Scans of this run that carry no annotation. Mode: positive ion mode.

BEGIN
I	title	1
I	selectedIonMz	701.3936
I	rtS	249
     Mass INTENSITY
===================
  701.391       100
END

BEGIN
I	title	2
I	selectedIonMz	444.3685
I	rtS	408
     Mass INTENSITY
===================
  444.367        38
  325.275        15
  308.266        21
  307.263       100
  263.237        12
  245.227        13
  165.128         4
  151.147         5
  147.118         7
  133.101         8
  121.101         7
  109.102         6
  107.087         4
   99.044        13
   95.085         8
END

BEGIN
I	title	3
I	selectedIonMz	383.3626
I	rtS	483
     Mass INTENSITY
===================
  323.315        13
  322.310        58
  296.264        23
  295.262       100
END

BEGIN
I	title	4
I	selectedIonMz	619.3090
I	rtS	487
     Mass INTENSITY
===================
  619.310       100
  500.352         4
  499.359         8
END

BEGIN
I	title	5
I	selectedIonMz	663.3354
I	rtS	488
     Mass INTENSITY
===================
  663.337       100
  661.398         5
  544.389         3
  543.390         8
END

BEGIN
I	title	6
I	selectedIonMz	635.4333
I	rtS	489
     Mass INTENSITY
===================
  635.434       100
  635.300         5
END

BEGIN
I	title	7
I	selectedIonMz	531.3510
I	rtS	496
     Mass INTENSITY
===================
  531.351       100
  284.257         4
  173.080         4
END

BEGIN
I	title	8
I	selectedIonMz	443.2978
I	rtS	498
     Mass INTENSITY
===================
  443.297       100
  283.267         5
  272.152         5
  243.120         5
END

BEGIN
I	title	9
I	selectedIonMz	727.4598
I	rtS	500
     Mass INTENSITY
===================
  727.457       100
END

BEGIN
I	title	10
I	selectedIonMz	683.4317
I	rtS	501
     Mass INTENSITY
===================
  683.432       100
  597.331         2
END

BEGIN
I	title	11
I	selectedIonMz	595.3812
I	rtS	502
     Mass INTENSITY
===================
  595.383       100
  509.278         5
END

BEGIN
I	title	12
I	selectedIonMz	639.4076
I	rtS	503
     Mass INTENSITY
===================
  639.407       100
END

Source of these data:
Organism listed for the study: Homo sapiens
Instrument: maXis
Material: child mattress dust
Health: no asthma
Title: Mattress Dust
Accession: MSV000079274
